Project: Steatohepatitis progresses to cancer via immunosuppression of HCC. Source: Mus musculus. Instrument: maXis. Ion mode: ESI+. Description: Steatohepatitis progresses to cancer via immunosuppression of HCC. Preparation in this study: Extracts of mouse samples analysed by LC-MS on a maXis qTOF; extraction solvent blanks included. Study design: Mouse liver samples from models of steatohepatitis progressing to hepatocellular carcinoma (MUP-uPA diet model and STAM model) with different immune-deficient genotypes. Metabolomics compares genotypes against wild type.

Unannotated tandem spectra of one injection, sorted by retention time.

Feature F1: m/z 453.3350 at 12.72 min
large	187.0358 453.3291
medium	205.0405
small	155.0765 172.1697 184.8880 188.0392 202.0897 264.1823 289.2879 429.8030 450.3445 451.3385 451.3976

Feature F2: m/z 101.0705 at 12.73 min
large	101.0711
medium	98.0076

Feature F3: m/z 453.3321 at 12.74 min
large	187.0373 453.3339
medium	130.1218
small	133.9701 138.1367 167.9948 188.0403 189.1620 205.0394 295.2647 301.1333 398.2167

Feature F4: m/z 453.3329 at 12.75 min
large	187.0380 453.3339
medium	188.0356 205.0474 301.1214
small	281.2399 367.3229 405.2148 417.2984 432.2564 434.3001 450.2908 451.3339 451.3637

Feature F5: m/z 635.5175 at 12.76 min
large	633.5082
medium	543.4814 632.4364 632.4925 632.5273
small	101.0699 328.2347 335.2992 515.4798 525.4666 631.4769 632.2501 633.1406 633.4208

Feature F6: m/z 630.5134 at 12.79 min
large	627.4932 628.5002
medium	630.5120
small	611.5027

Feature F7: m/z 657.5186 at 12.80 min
large	657.5087
medium	654.5133 655.5226
small	117.0904 121.0464 235.1260 336.7238 347.2156 350.2428 565.4775 607.4619 637.5253 653.5177 654.9290

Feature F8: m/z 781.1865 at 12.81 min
large	781.1855
small	184.0725 225.0570 285.0074 299.0750 355.0732 356.0709 357.0660 371.1049 372.1022 431.1011 725.4976 726.5142 779.5419

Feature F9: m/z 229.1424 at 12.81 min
large	229.1402
small	90.9760 127.1114 145.9530 168.0663 211.1285 212.0727

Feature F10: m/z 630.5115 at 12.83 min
large	627.4961 628.4994
medium	630.5181
small	609.4849 610.4904 611.4973

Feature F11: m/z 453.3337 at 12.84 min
large	187.0365 453.3330
small	188.0400 205.0480 209.0502

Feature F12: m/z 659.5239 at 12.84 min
large	657.5180 659.5281
medium	656.5151
small	567.4826 610.3928 638.5392 656.4456

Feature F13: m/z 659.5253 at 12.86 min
large	657.5275 659.5222
medium	656.5237
small	657.3970

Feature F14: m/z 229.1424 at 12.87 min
large	229.1398
medium	162.0507 187.1430
small	90.9752 119.9743 131.0590 145.9575 184.1364 186.1094

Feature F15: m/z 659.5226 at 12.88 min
large	659.5242
medium	656.5250 657.5194
small	101.0683 189.0054 223.1258 337.1839 447.3807 655.5189

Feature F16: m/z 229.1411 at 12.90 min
large	229.1407
medium	120.9789 162.0477 204.9872
small	116.9722 118.9695 164.9654 174.1085 184.8888 205.0667

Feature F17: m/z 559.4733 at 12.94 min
large	559.4670
medium	557.4584
small	109.1007 137.1404 153.0935 207.1488 237.1819 290.2589 321.2599 328.2310 354.2872 459.3817 513.4750 530.0524

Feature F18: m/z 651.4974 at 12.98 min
large	651.4938
medium	344.2333 649.4681 649.5275
small	180.1117 194.0969 251.1936 334.3703 346.2480 606.4677 637.5207 648.4462 648.5259 649.5779

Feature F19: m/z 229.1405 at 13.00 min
large	229.1422
medium	145.0732 156.9827
small	150.0695 166.9895 182.8986 184.8814

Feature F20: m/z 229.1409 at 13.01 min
large	229.1400
medium	184.8938
small	119.9771 147.0570 148.0856 149.0723 164.9656 182.9001 212.1365

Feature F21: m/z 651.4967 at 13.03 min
large	651.4979
medium	648.5249 649.4795
small	101.0713 149.1352 321.0506 330.2585 344.2398 345.2353 374.2783 605.5232 613.5191 648.4634 649.5485

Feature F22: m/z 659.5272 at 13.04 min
large	659.5214
medium	656.5269 657.5389
small	305.2489 655.5250 657.3796 657.4293

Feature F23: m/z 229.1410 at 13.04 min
large	229.1411
small	119.9725 163.9668 165.0761 187.9892 188.1449 189.1249 190.1137

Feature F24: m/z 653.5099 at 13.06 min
large	651.4953 653.5071
medium	344.2321
small	164.9195 191.1773 345.2326 346.1534 346.2405 405.3111 635.5096 637.5097 638.5269 650.4814 651.2774

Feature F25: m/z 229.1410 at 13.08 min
large	229.1405
medium	117.9561 142.9755 149.0718 158.9689 188.9739
small	148.0896 186.9781 187.9854

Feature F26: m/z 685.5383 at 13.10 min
large	683.5228 685.5402
medium	651.4932 682.5116
small	201.1532 277.2204 330.2499 376.2631 545.4192 672.5176 681.5132 682.4041 682.4629 682.9539

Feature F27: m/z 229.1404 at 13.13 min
large	229.1399
medium	145.9528
small	132.0981 142.9918 189.1121

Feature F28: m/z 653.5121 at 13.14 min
large	651.4938 653.5102
medium	650.4760
small	101.0716 181.1232 195.1471 225.1574 236.1373 344.2292 348.2624 419.0476 611.4539 635.4944 636.5177

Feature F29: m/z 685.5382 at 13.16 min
large	683.5186 685.5341
medium	682.5062
small	101.0705 681.4940 682.4473

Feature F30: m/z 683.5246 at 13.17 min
large	683.5237
medium	681.5016
small	142.9401 305.2139 372.2780 376.2611 377.2738 401.2584 456.3104 469.3467 593.5192 649.4523 667.5330 680.5392

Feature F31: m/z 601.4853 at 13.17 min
large	599.4654 601.4860
medium	277.2117 409.2652 438.2957 587.4984 598.4657
small	197.0846 307.2304 447.2865 505.3158 555.4471 583.4451 598.5160

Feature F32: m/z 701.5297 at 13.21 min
large	701.5283
medium	101.0709 331.2587 698.5532 699.5444
small	108.0847 159.1191 291.2118 325.2071 330.2538 332.2684 389.2387 406.7167 698.5112

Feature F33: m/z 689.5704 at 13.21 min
large	687.5352 689.5674
medium	685.5354 686.5364
small	163.1498 225.1608 265.1640 289.8047 322.1800 339.2436 382.2518 459.2925 673.6442 687.4594

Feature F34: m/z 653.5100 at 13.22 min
large	653.5133
medium	651.4943
small	101.0952 308.2617 344.2314 346.2454 348.2570 539.3779 637.5016 638.5158 650.4742 650.5223 651.3506 651.4049

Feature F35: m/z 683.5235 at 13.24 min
large	683.5226
medium	681.5212
small	139.0855 217.0834 264.2772 295.2771 317.2417 377.2570 405.1657 543.4038 619.6978 680.4800 680.5280 681.4500

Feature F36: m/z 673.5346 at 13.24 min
large	671.5235 673.5363
medium	670.5096
small	215.1439 271.0533 302.1089 439.9708 460.4759 521.3510 631.0308 657.5541 669.5042 670.4128 671.6035

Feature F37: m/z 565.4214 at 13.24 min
large	565.4204
medium	173.0941 245.2290 258.1604 264.2652 282.2843 330.2523 545.5167 547.5059 562.4886 563.4012 563.4927
small	262.2484 529.5018

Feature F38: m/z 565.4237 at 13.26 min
large	565.4210
medium	173.0937 258.1569 264.2647 265.2531 330.2552 544.5101
small	191.1029 243.1428 259.1679 331.2493 545.4868 562.4862 563.4110

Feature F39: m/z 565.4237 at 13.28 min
large	565.4218
medium	173.0948 258.1607 264.2688 330.2542
small	174.1000 191.1036 259.1633 405.3750 544.5170 545.5287 547.5111 562.4850 563.4124

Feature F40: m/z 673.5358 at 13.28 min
large	671.5190 673.5409
medium	670.5107
small	90.0558 360.2412 669.5296 670.3824 670.4345 671.6271

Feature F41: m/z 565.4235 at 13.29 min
large	565.4229
medium	173.0951 258.1595 330.2535
small	174.0969 191.1034 243.1379 259.1609 310.3113 331.2585 405.3671 562.4790 563.3992 563.4761

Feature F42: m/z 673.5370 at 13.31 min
large	671.5217 673.5357
medium	670.5114
small	205.1219 264.1650 287.1939 319.2200 344.2342 457.0770 542.4166 653.5270 654.4394 671.2152 671.8017

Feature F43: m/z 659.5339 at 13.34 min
large	657.5150 659.5251
medium	656.5308
small	249.1591 263.1550 551.4816 569.4886 608.3296 613.5027 643.5225 655.5298 656.4271 657.4137

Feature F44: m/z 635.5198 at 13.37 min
large	632.5311 635.5181
medium	614.5183 615.5297 633.5085
small	81.0720 308.2693 330.2520 443.3781 545.4941 573.5264 618.5724 631.5154 633.3940

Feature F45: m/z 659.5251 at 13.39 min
large	657.5256
medium	263.1599 656.5226
small	238.2045 331.2498 353.2092 551.4755 569.4967 609.4160 639.5416 640.5391 655.4536 655.5351 657.3796

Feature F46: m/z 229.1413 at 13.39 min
large	229.1414
medium	121.1038 186.9802
small	87.9751 119.0589 163.9683 188.9012

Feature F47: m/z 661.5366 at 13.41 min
large	659.5231 659.5518 661.5392
medium	569.4985 658.5407
small	95.0881 171.1287 223.1342 263.1619 519.3999 569.4400 657.5113 658.4448 659.4177

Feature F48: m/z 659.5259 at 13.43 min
large	657.5275 659.5270
medium	656.5267
small	101.0722 158.1247 223.1262 303.2350 305.2530 347.2287 378.1800 387.3095 655.5108 657.3953 657.6234

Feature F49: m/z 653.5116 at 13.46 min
large	653.5109
medium	651.4969
small	179.1031 275.1625 330.2521 344.2314 346.2476 347.2492 650.4719

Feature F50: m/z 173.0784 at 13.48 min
large	173.0793
medium	97.8238 130.0592 132.0814
small	98.4741

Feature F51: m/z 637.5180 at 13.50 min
large	635.5179 637.5179
medium	330.2526 634.5014 634.5316
small	81.0688 101.0608 119.0506 274.1819 326.2082 431.2975 451.2859 473.9941 617.5620

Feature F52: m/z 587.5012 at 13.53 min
large	587.4984
medium	585.4873
small	175.1502 187.1454 333.2750 389.3416 523.4487 524.4551 545.4901 567.4797 569.4765 570.5003 571.5079 573.5364

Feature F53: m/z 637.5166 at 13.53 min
large	330.2532 637.5177
medium	635.5152
small	95.0845 133.0980 180.1091 273.1889 331.2549 499.4547 519.5182 527.4796 529.4958 633.4996 634.5034

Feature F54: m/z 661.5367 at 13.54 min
large	659.5202 661.5368
medium	658.5386

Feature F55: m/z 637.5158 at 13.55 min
large	330.2530 637.5162
medium	331.2534 634.4997 635.5126
small	133.1046 153.1282 209.2239 248.2472 265.2592 291.2196 304.1582 553.4951 616.5439

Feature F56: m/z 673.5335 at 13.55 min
large	671.5186 673.5328
small	101.0709 147.0851 173.1076 263.1692 279.2344 331.2551 622.5158 629.4281 670.3856 670.4241 670.5056 671.3849

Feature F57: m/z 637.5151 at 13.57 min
large	637.5160
medium	330.2530 331.2565 634.4911 635.5040
small	97.1059 135.1131 180.1138 307.2558 309.2772 529.5016 545.4910 622.5497 634.1464

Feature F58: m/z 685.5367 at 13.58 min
large	683.5211 685.5391
small	101.0686 263.1606 300.3139 445.3621 628.7552 629.4168 631.4467 654.4997 683.3597

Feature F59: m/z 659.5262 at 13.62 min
large	659.5255
medium	656.5350 657.5367
small	234.1552 276.1622 292.1960 348.2670 419.3434 487.4557 599.0302 639.5306 640.5319 655.5280 656.4755

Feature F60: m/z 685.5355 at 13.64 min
large	685.5375
medium	683.5161
small	101.0698 261.2009 263.1608 463.0508 543.4382 628.7657 631.4638 653.4828 682.4314 682.4938 682.5549 683.6031
